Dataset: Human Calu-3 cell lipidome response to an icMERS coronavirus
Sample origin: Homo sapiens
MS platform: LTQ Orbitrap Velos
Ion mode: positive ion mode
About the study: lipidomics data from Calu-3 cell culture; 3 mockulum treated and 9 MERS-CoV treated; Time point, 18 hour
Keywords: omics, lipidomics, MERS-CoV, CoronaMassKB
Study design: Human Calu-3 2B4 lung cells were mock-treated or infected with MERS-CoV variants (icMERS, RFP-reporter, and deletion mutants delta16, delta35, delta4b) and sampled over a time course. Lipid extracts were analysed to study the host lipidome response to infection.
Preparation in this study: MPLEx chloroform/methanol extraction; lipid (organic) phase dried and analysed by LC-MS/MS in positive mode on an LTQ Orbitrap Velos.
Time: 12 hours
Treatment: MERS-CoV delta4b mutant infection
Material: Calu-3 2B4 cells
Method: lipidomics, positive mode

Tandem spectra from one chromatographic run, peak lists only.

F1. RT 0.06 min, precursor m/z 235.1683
# Mass,intensity
123.1148,33.9
136.9303,62.0
162.9155,35.9
164.1840,42.3
174.9662,56.5
177.0561,47.3
179.1049,100.0
190.0204,42.0
193.2101,34.0
216.9352,87.9

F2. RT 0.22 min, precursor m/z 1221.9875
# Mass,intensity
422.6549,31.2
801.4373,31.3
831.0426,31.1
877.7526,32.4
878.5897,76.9
879.5139,35.0
886.5690,35.8
1121.6177,50.9
1123.4752,40.8
1192.5616,100.0

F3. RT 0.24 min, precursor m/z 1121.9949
# Mass,intensity
369.7374,38.9
380.7992,51.8
392.1437,41.0
609.8644,43.3
804.2153,96.7
848.0205,43.5
949.2029,100.0
1030.5546,58.0
1035.4240,38.2
1063.6173,56.6

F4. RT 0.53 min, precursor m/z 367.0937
# Mass,intensity
173.0055,12.5
244.1300,10.7
282.7476,8.8
294.6895,9.2
307.2325,23.4
308.9385,100.0
309.8253,16.4
311.7709,8.8
340.0714,24.1
349.2399,25.8

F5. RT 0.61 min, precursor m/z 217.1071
# Mass,intensity
89.1060,9.8
111.0034,17.9
114.1478,5.1
155.0545,39.2
158.0558,25.9
172.9940,100.0
175.8662,73.7
189.1213,11.4
197.8108,4.2
199.0966,69.0

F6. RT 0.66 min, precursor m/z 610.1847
# Mass,intensity
149.0453,15.6
221.0854,36.5
239.0968,6.9
281.0512,16.7
285.0105,20.3
299.0584,10.6
324.4008,6.2
355.0701,100.0
376.3622,7.3
400.9872,9.6

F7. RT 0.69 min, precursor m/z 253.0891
# Mass,intensity
111.0936,21.5
125.0701,15.9
138.1304,24.1
174.9518,30.7
193.1258,15.1
195.0259,25.2
211.1080,18.5
217.0994,36.8
225.2851,21.6
235.1249,100.0

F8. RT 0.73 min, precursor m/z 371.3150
# Mass,intensity
110.9507,12.2
128.9259,72.8
146.9917,37.6
241.0405,32.6
259.1329,100.0
272.8778,7.9
312.8921,11.9
353.2428,24.6
354.0932,11.9
355.2872,11.6

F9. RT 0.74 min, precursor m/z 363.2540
# Mass,intensity
99.0561,39.3
142.9449,30.9
149.0445,37.8
247.1117,87.9
280.8795,56.7
319.8949,35.9
322.2591,22.0
335.1764,17.2
345.0799,100.0
346.0363,59.7

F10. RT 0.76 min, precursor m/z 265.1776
# Mass,intensity
109.0764,4.3
135.0979,10.3
137.0882,6.4
149.0747,10.5
177.0405,8.1
206.0606,100.0
207.2578,18.5
218.8952,4.7
229.1360,7.8
247.3102,38.6

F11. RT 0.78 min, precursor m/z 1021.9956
# Mass,intensity
582.4653,7.8
709.2916,17.4
849.8061,23.1
921.2415,52.9
935.3304,8.1
936.9949,41.7
979.6781,28.7
986.5131,30.3
1002.2412,100.0
1004.3707,9.6

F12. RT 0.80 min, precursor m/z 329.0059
# Mass,intensity
123.0592,5.8
174.9789,23.9
185.1487,6.9
187.1011,8.5
251.0170,21.0
253.0400,100.0
255.0595,12.1
293.2008,7.4
311.0372,22.2
312.3126,7.3

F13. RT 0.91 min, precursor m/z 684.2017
# Mass,intensity
295.0138,7.6
340.9492,13.0
355.2444,38.5
429.0831,100.0
445.1762,11.8
499.5211,7.1
544.4360,8.3
666.0208,11.6
666.7264,9.6
667.3778,7.7

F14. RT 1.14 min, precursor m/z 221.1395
# Mass,intensity
93.9165,27.1
118.9840,44.0
124.9376,100.0
128.9538,49.8
161.0329,35.9
187.1081,23.4
203.1047,32.9
204.0306,26.0

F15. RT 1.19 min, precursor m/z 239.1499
# Mass,intensity
111.0873,14.2
123.0266,17.8
147.1094,15.1
165.1167,12.6
177.1162,23.5
181.1432,17.7
193.1195,16.9
197.9549,21.0
221.2106,100.0
222.0347,13.2

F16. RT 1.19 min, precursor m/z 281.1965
# Mass,intensity
104.9921,100.0
127.1463,63.1
156.0132,68.8
220.8878,98.5
231.1443,60.5
236.8814,99.1
281.1953,79.9

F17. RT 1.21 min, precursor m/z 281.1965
# Mass,intensity
139.1692,11.2
140.9776,11.3
207.0127,10.1
209.1535,5.9
209.9945,12.4
221.1642,20.4
237.1058,11.3
245.2390,40.0
253.2778,14.1
263.1745,100.0

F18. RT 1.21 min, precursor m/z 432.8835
# Mass,intensity
294.2576,13.9
321.0133,68.4
323.0246,50.0
373.2295,15.0
389.2418,12.8
392.1022,19.3
406.9554,22.8
414.4536,25.3
415.3547,100.0
416.3847,19.6

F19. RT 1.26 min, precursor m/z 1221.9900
# Mass,intensity
763.5847,100.0
865.7175,53.2
937.9102,91.1
1123.9845,74.5
1137.4567,33.4
1160.3989,96.8
1177.9642,65.5
1195.3735,46.0
1203.3683,94.5

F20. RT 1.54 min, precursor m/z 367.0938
# Mass,intensity
165.0410,8.6
193.0066,8.1
287.2443,13.3
294.2941,11.0
307.1062,12.0
309.0432,100.0
323.1537,8.0
340.1398,24.7
344.0180,8.3
349.2855,32.8

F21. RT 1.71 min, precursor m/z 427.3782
# Mass,intensity
111.0468,15.6
129.0664,32.6
185.1572,32.7
203.1637,10.8
269.1820,100.0
287.2705,26.5
315.3657,19.0
347.1080,6.2
409.2445,7.1
410.0515,5.6

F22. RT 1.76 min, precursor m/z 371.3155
# Mass,intensity
101.0472,5.6
110.9259,5.3
128.9901,41.4
147.0005,27.4
241.1209,25.6
259.1929,100.0
268.2471,12.8
327.9740,5.1
353.2105,11.3
355.1913,9.0

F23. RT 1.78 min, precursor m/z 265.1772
# Mass,intensity
59.0190,6.3
139.0563,4.2
151.1878,4.7
165.1168,4.3
206.0962,100.0
207.2623,18.5
223.9764,6.4
229.2085,3.9
247.2034,24.9
248.0140,5.1

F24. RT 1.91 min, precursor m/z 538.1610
# Mass,intensity
281.1378,7.6
282.1434,8.6
283.2398,14.3
301.1324,7.2
417.2320,4.4
478.3860,4.5
494.1743,6.1
505.1839,48.0
505.8067,5.1
521.1719,100.0

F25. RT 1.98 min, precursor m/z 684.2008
# Mass,intensity
221.0817,13.0
267.0002,8.3
341.0580,12.6
355.1365,8.6
371.2000,7.6
429.0967,100.0
429.8773,9.2
584.2835,8.8
624.1202,6.6
667.1472,30.1

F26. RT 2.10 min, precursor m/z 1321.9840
# Mass,intensity
1247.2330,31.6
1304.4816,100.0

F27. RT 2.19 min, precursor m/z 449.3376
# Mass,intensity
129.0428,21.6
289.1174,19.4
290.2315,25.5
307.1054,18.7
372.7574,21.6
386.3434,29.6
390.1230,18.0
403.3849,39.0
404.7662,36.3
431.0005,100.0

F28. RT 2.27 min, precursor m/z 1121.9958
# Mass,intensity
964.8417,45.9
1037.1514,21.8
1058.5526,34.7
1060.1815,32.7
1093.0770,100.0
1095.3511,38.0

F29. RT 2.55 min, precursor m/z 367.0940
# Mass,intensity
211.1719,9.2
217.2258,8.3
237.2160,7.9
279.0678,16.0
283.0804,13.1
295.9729,15.7
309.1639,100.0
322.9394,11.2
340.2259,23.2
348.7982,22.6

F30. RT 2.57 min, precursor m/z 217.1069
# Mass,intensity
82.9843,13.9
114.0466,18.0
155.0380,60.4
157.0349,41.2
157.9583,46.7
171.1360,17.6
173.0317,72.9
175.9931,71.4
194.0367,15.8
199.0867,100.0

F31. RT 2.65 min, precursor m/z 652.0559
# Mass,intensity
369.0161,12.6
427.8507,9.6
449.0147,100.0
462.8988,8.7
529.3929,10.9
568.8707,19.9
617.5189,8.6
633.4871,15.7
634.6870,16.9
635.4733,56.8

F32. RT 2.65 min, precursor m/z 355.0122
# Mass,intensity
247.1494,28.0
261.0768,100.0
275.0403,35.8
296.0765,24.6
309.1838,27.7
311.2559,29.1
327.2614,16.6
337.1924,77.9
346.2556,16.3
346.9348,20.5

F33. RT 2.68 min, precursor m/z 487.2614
# Mass,intensity
375.1367,29.7
430.0186,3.1
431.2326,100.0
470.3504,5.9
475.7441,2.7
478.7650,29.3

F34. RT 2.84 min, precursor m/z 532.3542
# Mass,intensity
102.8892,2.6
319.1096,2.5
320.1094,2.6
375.1728,48.6
376.1762,100.0
431.2347,26.5
432.2383,96.3
462.0602,2.4
487.3012,4.3
488.3016,42.5

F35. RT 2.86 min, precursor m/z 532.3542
# Mass,intensity
375.2310,2.2
376.2101,2.1
431.2643,25.0
432.2450,29.4
487.3617,70.5
488.3365,100.0

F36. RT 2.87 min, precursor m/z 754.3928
# Mass,intensity
268.0903,100.0
453.4827,2.6
481.4894,11.2
509.5536,23.4
523.6193,11.0
537.5980,7.1
635.7271,2.3
719.4904,13.2
735.8782,2.9
737.3980,48.5

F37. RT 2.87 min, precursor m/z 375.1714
# Mass,intensity
263.0473,46.6
319.1099,100.0
375.1729,57.1

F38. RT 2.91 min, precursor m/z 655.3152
# Mass,intensity
181.0266,6.6
227.0476,2.2
231.0791,2.2
283.1101,8.4
313.1208,23.0
369.1837,41.6
487.1295,10.5
543.1923,95.3
599.2547,100.0
655.3172,31.5

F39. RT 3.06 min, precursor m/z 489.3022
# Mass,intensity
133.0860,10.9
319.1107,3.7
320.1129,12.4
321.1150,14.1
375.1723,10.1
376.1758,68.0
377.1788,100.0
415.2006,2.8
432.2388,5.9
433.2433,17.0

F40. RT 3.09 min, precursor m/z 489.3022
# Mass,intensity
375.2054,2.4
376.2407,13.3
377.2381,23.0
431.3757,3.8
432.3462,34.1
433.2952,100.0
471.3818,3.9
480.7168,2.1

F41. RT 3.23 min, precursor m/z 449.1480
# Mass,intensity
260.9929,7.1
299.1231,2.1
337.0244,56.2
393.0872,100.0
449.1498,10.4

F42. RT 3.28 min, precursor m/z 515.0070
# Mass,intensity
104.9924,31.3
186.9957,100.0
268.9992,52.3

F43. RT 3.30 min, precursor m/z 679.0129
# Mass,intensity
104.9922,10.3
186.9957,45.7
268.9990,100.0

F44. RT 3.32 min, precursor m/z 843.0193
# Mass,intensity
433.1637,10.9
515.0265,45.5
597.1151,12.4
679.1230,100.0
741.0153,7.3
741.9991,6.4
761.0740,55.0
785.1301,19.2
799.1273,6.5
834.5215,6.8

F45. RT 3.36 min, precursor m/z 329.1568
# Mass,intensity
98.9841,9.6
123.0418,19.2
137.0575,21.2
181.0837,21.9
183.0631,20.5
195.0992,10.7
197.0785,19.0
226.8864,7.5
255.1205,56.5
329.1574,100.0

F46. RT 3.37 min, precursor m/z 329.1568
# Mass,intensity
122.9644,14.3
136.9423,26.4
181.1020,23.3
183.0295,14.8
195.0756,22.9
197.1145,23.3
251.0041,12.8
253.0035,18.1
255.0760,100.0
311.2361,8.8

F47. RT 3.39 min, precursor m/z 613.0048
# Mass,intensity
355.0414,36.3
356.0946,25.4
357.2341,47.1
358.0828,23.4
373.1937,17.3
531.3734,52.1
551.0991,17.4
554.1683,18.4
592.4763,21.4
595.2941,100.0

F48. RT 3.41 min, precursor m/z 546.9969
# Mass,intensity
299.1064,35.5
464.9075,24.7
487.4459,100.0
500.8560,29.8
503.2299,33.2
515.2226,24.2
516.7073,25.9
525.1190,23.0
528.6147,77.3
529.5555,74.6

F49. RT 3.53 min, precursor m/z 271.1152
# Mass,intensity
82.0779,27.6
112.9628,36.8
137.0459,27.8
141.0876,30.7
197.0438,100.0
207.1548,39.1
225.2550,33.1
252.9649,57.1
254.1860,99.6
258.9429,34.3

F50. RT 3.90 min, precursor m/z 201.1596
# Mass,intensity
74.0103,100.0
102.0979,17.1
123.1299,13.6
138.0635,68.3
156.1921,44.7
168.1746,26.1
171.0534,61.9
173.1815,15.3
183.0786,41.4
184.0858,14.1

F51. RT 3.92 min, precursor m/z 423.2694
# Mass,intensity
196.9612,7.1
223.1057,100.0
228.9695,6.6
363.2126,7.2
365.1888,8.5
368.3333,7.3
385.7647,8.0

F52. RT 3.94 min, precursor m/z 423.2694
# Mass,intensity
223.1057,100.0
347.3144,36.5
348.2785,17.5
349.3933,20.1
363.2677,18.8
365.2758,53.2
391.3888,40.3
405.4442,42.5
407.4196,18.6
414.7923,49.2

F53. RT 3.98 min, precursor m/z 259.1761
# Mass,intensity
58.9934,62.8
74.0610,13.3
91.0584,10.7
187.2330,13.2
197.1821,12.0
199.1302,16.5
202.0952,13.1
214.0811,10.7
241.1923,100.0
242.1872,39.2

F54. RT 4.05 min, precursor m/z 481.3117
# Mass,intensity
123.0055,28.0
157.0685,42.3
369.2626,72.9
387.2560,72.8
405.2652,60.7
423.3409,56.0
463.4100,65.5
464.2763,62.9
464.9218,25.6
472.7349,100.0

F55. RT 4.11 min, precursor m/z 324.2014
# Mass,intensity
140.0622,7.3
224.1617,9.0
239.0880,13.9
251.0443,8.5
278.2708,7.6
288.2066,21.4
289.1473,23.8
305.2625,22.8
306.1467,100.0
307.2549,41.0

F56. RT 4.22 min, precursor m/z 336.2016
# Mass,intensity
95.1033,29.9
115.0201,38.6
123.0846,48.4
243.2058,30.1
276.0508,30.8
291.2847,42.6
295.0051,27.1
301.1531,27.8
318.2036,100.0
319.2147,82.8

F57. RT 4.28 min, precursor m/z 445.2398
# Mass,intensity
181.0220,38.1
195.0201,83.0
237.0768,14.9
239.1557,14.9
253.1513,73.0
311.1765,35.4
313.1233,68.3
371.1780,100.0
385.2327,28.3
429.0869,32.6

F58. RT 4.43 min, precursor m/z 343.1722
# Mass,intensity
123.0144,18.8
137.0775,10.3
181.0982,19.6
183.0943,10.9
195.0728,21.5
197.1376,16.6
211.0508,14.8
255.1103,100.0
269.1377,23.3
326.3108,10.3

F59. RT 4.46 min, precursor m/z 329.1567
# Mass,intensity
122.9831,8.5
136.9581,22.7
139.0087,7.8
181.0608,18.3
183.0821,25.2
195.1166,18.5
197.0925,58.3
255.1604,100.0
269.2210,16.0
311.2672,9.9

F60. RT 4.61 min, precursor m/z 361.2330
# Mass,intensity
90.9751,61.4
91.0539,100.0
99.0911,60.5
105.0996,65.6
174.1492,91.7
211.0967,81.7
237.2424,67.3
